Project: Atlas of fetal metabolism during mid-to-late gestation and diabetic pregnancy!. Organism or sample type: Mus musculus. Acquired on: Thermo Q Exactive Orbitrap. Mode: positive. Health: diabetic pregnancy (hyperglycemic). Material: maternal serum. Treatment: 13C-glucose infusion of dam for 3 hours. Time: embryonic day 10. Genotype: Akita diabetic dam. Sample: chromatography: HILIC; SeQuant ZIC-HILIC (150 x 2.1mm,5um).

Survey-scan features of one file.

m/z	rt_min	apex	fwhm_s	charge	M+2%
290.9168	18.10	1.0e4	123	-	-
274.9093	18.10	7.8e3	94	-	-
484.8934	18.10	5.9e3	137	-	-
478.8291	18.10	4.9e3	54	-	-
202.8854	18.10	4.7e3	51	-	-
418.8551	18.10	4.5e3	18	-	-
282.8874	18.10	4.3e3	25	-	-
189.1480	18.10	4.1e3	65	-	-
159.1014	18.10	3.6e3	36	-	-
136.0212	18.16	3.8e4	22	-	-
356.8881	18.16	1.7e4	119	-	-
180.9635	18.16	8.5e3	286	-	-
460.8183	18.16	6.3e3	79	-	-
118.0725	18.16	5.1e3	266	-	-
248.1691	18.16	4.0e3	32	-	-
175.9693	18.16	3.9e3	29	-	-
416.8548	18.16	3.8e3	47	-	-
216.1227	18.16	3.8e3	29	-	-
212.0618	18.22	3.3e4	126	-	-
540.8291	18.22	6.0e3	112	-	-
168.9455	18.28	9.6e4	245	-	-
175.1184	18.28	1.3e4	203	-	-
544.8016	18.28	7.4e3	147	-	-
318.8993	18.28	7.0e3	123	-	-
328.9087	18.28	5.5e3	241	-	-
284.9192	18.28	5.2e3	182	-	-
358.9170	18.28	4.8e3	69	-	-
538.7954	18.28	4.3e3	62	-	-
300.2004	18.28	3.8e3	32	-	-
128.9533	18.34	1.7e5	313	-	-
296.9168	18.34	1.4e4	133	-	-
206.9429	18.34	1.3e4	289	-	-
186.9113	18.34	7.1e3	203	-	-
380.8970	18.34	5.3e3	286	-	-
212.1271	18.40	3.0e4	22	-	-
234.9169	18.40	2.5e4	168	-	-
438.8377	18.40	1.9e4	303	-	-
118.1001	18.40	5.2e3	155	-	-
362.0215	18.40	4.9e3	130	-	-
197.1529	18.40	3.3e3	32	-	-
390.8755	18.46	1.7e4	213	-	-
434.8654	18.46	1.6e4	213	-	-
274.9351	18.46	1.0e4	168	-	-
106.9716	18.46	8.7e3	299	-	-
212.1143	18.46	8.6e3	61	-	-
250.9323	18.46	8.3e3	282	-	-
365.2053	18.46	4.7e3	72	-	-
174.1484	18.46	4.5e3	108	-	-
226.9034	18.46	4.5e3	61	-	-
180.1013	18.46	3.8e3	58	-	-
462.8553	18.52	5.7e3	272	-	-
316.8957	18.52	3.9e3	76	-	-
91.0539	18.52	3.7e3	54	-	-
524.8551	18.63	6.9e3	282	-	-
242.9061	18.63	4.7e3	147	-	-
143.0699	18.63	3.7e3	18	-	-
394.8728	18.70	5.4e3	182	-	-
266.9137	18.70	4.9e3	72	-	-
391.9095	18.70	4.7e3	130	-	-
221.9787	18.70	3.8e3	22	-	-
212.1782	18.76	3.0e4	58	-	-
212.0152	18.76	1.8e4	93	-	-
468.8527	18.76	6.5e3	278	-	-
406.8858	18.82	1.3e4	286	-	-
159.9952	18.82	7.5e3	282	-	-
117.1386	18.82	4.1e3	61	-	-
528.8267	18.82	4.0e3	61	-	-
218.9479	18.88	2.8e4	289	-	-
164.9295	18.88	2.6e4	296	-	-
184.9608	18.88	1.0e4	293	-	-
552.8337	18.88	6.1e3	248	-	-
244.9322	18.88	4.9e3	150	-	-
360.8636	18.88	4.5e3	83	-	-
140.9711	18.94	3.7e4	293	-	-
236.9975	18.94	5.1e3	254	-	-
439.8375	18.94	3.8e3	54	-	-
362.8962	19.00	1.6e4	293	-	-
187.1320	19.00	4.4e3	58	-	-
198.1118	19.06	4.2e3	105	-	-
313.9325	19.12	5.9e3	279	-	-
235.1166	19.12	5.2e3	280	-	-
422.8624	19.18	1.8e4	306	-	-
522.8209	19.18	5.9e3	189	-	-
280.8977	19.18	4.7e3	115	-	-
143.0392	19.24	1.6e5	352	-	-
142.9477	19.24	4.0e4	296	-	-
367.9098	19.24	1.1e4	296	-	-
212.1381	19.24	8.3e3	65	-	-
306.9271	19.24	8.2e3	286	-	-
216.1227	19.24	3.4e3	25	-	-
212.1148	19.30	8.2e3	75	-	-
244.1167	19.30	5.4e3	300	-	-
196.1172	19.30	4.5e3	169	-	-
198.1484	19.30	4.3e3	54	-	-
204.1591	19.30	4.3e3	116	-	-
138.0546	19.30	4.2e3	101	-	-
240.1698	19.30	3.4e3	43	-	-
340.9144	19.36	3.1e4	285	-	-
458.8839	19.36	9.1e3	278	-	-
212.0708	19.36	7.8e3	36	-	-
554.8114	19.36	6.8e3	275	-	-
476.8503	19.36	5.2e3	243	-	-
206.1018	19.36	4.4e3	107	-	-
160.0599	19.36	4.2e3	47	-	-
186.0449	19.36	3.7e3	25	-	-
202.0679	19.42	2.1e4	288	-	-
300.9093	19.42	4.3e3	139	-	-
192.1667	19.42	4.1e3	94	-	-
88.0581	19.48	4.1e3	22	-	-
275.9423	19.60	1.3e4	286	-	-
161.0496	19.60	4.2e3	136	-	-
224.1276	19.66	4.9e3	311	-	-
91.0542	19.66	3.9e3	65	-	-
119.0854	19.72	4.0e3	112	-	-
240.0470	19.78	1.1e4	298	-	-
197.1528	19.78	3.6e3	39	-	-
173.0804	19.84	7.0e3	325	-	-
445.1630	19.84	4.6e3	54	-	-
533.8819	19.84	3.7e3	29	-	-
213.9948	19.84	3.6e3	32	-	-
298.9581	19.90	6.0e3	268	-	-
171.0878	19.90	4.9e3	54	-	-
279.0922	19.90	4.5e3	21	-	-
453.8797	19.90	4.3e3	92	-	-
212.1300	19.96	3.4e4	32	-	-
208.0885	19.96	5.9e3	216	-	-
188.0913	19.96	4.6e3	278	-	-
203.0713	19.96	3.7e3	28	-	-
212.0524	20.02	1.0e4	146	-	-
419.8909	20.02	8.3e3	271	-	-
147.0759	20.02	5.9e3	307	-	-
152.0701	20.02	4.3e3	150	-	-
189.1224	20.02	4.2e3	238	-	-
285.1988	20.02	3.7e3	54	-	-
111.0805	20.02	3.7e3	46	-	-
316.9898	20.07	8.2e3	271	-	-
180.1012	20.07	3.9e3	68	-	-
91.0542	20.07	3.8e3	50	-	-
189.1479	20.07	3.7e3	65	-	-
212.0598	20.13	3.8e4	84	-	-
275.9769	20.13	9.0e3	267	-	-
355.9080	20.13	5.2e3	254	-	-
288.1946	20.13	4.9e3	293	-	-
293.0966	20.13	3.9e3	63	-	-
375.9018	20.20	8.8e3	271	-	-
338.8932	20.20	6.3e3	257	-	-
201.1229	20.20	5.3e3	318	-	-
145.0490	20.20	4.4e3	66	-	-
175.9894	20.20	4.2e3	28	-	-
231.0215	20.20	4.0e3	14	-	-
212.0112	20.25	3.7e4	36	-	-
212.0747	20.25	8.2e3	43	-	-
186.0449	20.31	4.1e3	25	-	-
212.1382	20.37	9.8e3	25	-	-
171.1718	20.37	5.1e3	46	-	-
161.0916	20.37	3.7e3	28	-	-
198.1484	20.37	3.6e3	35	-	-
212.0565	20.43	1.7e4	52	-	-
212.1045	20.49	2.9e4	255	-	-
212.1030	20.49	2.3e4	197	-	-
656.8063	20.49	4.8e3	114	-	-
89.0712	20.49	4.7e3	284	-	-
178.9681	20.54	2.2e4	271	-	-
262.9370	20.54	1.1e4	289	-	-
313.9535	20.60	9.5e3	242	-	-
454.8669	20.60	8.4e3	242	-	-
394.9666	20.60	5.8e3	238	-	-
112.0757	20.60	5.5e3	314	-	-
221.9788	20.60	4.6e3	210	-	-
117.1386	20.60	4.1e3	95	-	-
240.1701	20.60	3.9e3	17	-	-
88.0581	20.60	3.8e3	21	-	-
572.8241	20.66	7.7e3	238	-	-
359.9165	20.66	5.0e3	194	-	-
194.0975	20.66	4.5e3	117	-	-
330.2006	20.66	3.9e3	21	-	-
663.9652	20.66	3.9e3	24	-	-
197.1527	20.66	3.8e3	31	-	-
199.9970	20.72	6.2e3	243	-	-
376.8999	20.72	4.4e3	31	-	-
221.0733	20.72	4.2e3	24	-	-
212.1358	20.77	1.2e4	45	-	-
145.0184	20.84	2.4e4	342	-	-
437.8940	20.84	8.6e3	235	-	-
251.9924	20.84	8.1e3	249	-	-
239.0131	20.84	5.7e3	271	-	-
219.9820	20.89	5.0e4	289	-	-
212.1298	20.89	3.0e4	38	-	-
120.0235	20.89	2.0e4	321	-	-
308.0896	20.89	7.7e3	289	-	-
308.9984	20.89	7.7e3	238	-	-
148.0600	20.89	6.2e3	282	-	-
280.8978	20.89	4.5e3	38	-	-
216.1226	20.89	3.8e3	28	-	-
351.9358	20.95	8.2e4	259	-	-
212.0904	20.95	8.1e4	28	1	-
297.9589	20.95	6.2e4	285	-	-
374.9018	20.95	5.9e4	277	-	-
198.0003	20.95	5.3e4	285	-	-
418.8913	20.95	5.0e4	277	-	-
